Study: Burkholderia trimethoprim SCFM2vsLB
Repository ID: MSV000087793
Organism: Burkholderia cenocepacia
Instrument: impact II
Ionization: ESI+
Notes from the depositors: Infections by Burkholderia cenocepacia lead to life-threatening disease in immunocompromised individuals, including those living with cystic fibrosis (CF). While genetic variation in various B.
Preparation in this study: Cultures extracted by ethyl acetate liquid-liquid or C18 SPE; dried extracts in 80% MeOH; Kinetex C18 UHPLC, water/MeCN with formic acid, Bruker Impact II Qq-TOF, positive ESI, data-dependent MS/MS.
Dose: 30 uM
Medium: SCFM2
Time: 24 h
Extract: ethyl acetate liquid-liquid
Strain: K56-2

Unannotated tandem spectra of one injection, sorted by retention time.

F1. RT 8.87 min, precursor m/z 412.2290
70.065 (I=33)
120.081 (I=100)
130.065 (I=21)
132.081 (I=13)
144.081 (I=10)
159.092 (I=71)
166.087 (I=62)
183.149 (I=12)
210.160 (I=7)
217.134 (I=10)
256.145 (I=10)
284.141 (I=8)
329.689 (I=5)
335.139 (I=11)
352.166 (I=15)
358.211 (I=8)
375.239 (I=9)

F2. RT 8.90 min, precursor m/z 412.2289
70.065 (I=43)
120.081 (I=100)
130.065 (I=24)
132.081 (I=12)
144.081 (I=14)
159.092 (I=85)
166.087 (I=63)
167.118 (I=12)
183.150 (I=13)
210.160 (I=8)
217.135 (I=11)
228.170 (I=4)
256.145 (I=11)
284.140 (I=9)
335.139 (I=14)
352.166 (I=15)
358.214 (I=10)
375.239 (I=12)

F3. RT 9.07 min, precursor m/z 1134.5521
256.145 (I=27)
261.160 (I=14)
284.140 (I=45)
358.213 (I=9)
391.177 (I=7)
488.229 (I=69)
516.298 (I=8)
544.292 (I=6)
748.380 (I=100)

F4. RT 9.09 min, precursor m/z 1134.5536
256.145 (I=28)
261.160 (I=14)
284.140 (I=41)
358.213 (I=9)
391.176 (I=6)
488.229 (I=65)
516.297 (I=8)
544.292 (I=5)
748.380 (I=100)

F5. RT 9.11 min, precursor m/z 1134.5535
256.145 (I=30)
261.160 (I=11)
284.140 (I=44)
358.214 (I=8)
391.176 (I=6)
488.229 (I=66)
516.297 (I=7)
544.292 (I=5)
748.381 (I=100)

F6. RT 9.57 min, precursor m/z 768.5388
376.260 (I=45)
393.287 (I=12)
395.233 (I=6)
398.242 (I=100)
582.859 (I=4)

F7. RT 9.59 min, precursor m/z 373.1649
119.050 (I=6)
125.071 (I=16)
209.129 (I=85)
218.129 (I=42)
292.203 (I=100)
302.187 (I=84)

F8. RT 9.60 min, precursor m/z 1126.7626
376.260 (I=100)
377.263 (I=21)
751.511 (I=21)

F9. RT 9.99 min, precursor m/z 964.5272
115.087 (I=36)
217.133 (I=5)
256.166 (I=47)
284.140 (I=31)
352.166 (I=14)
369.251 (I=18)
403.234 (I=7)
449.219 (I=33)
964.527 (I=100)

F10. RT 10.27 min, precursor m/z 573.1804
119.086 (I=100)
377.057 (I=12)
573.179 (I=33)

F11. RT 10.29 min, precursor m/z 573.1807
119.086 (I=100)
260.994 (I=4)
377.057 (I=14)
573.178 (I=37)

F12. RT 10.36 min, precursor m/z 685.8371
70.065 (I=5)
86.097 (I=7)
115.087 (I=12)
136.076 (I=14)
235.145 (I=4)
685.837 (I=100)
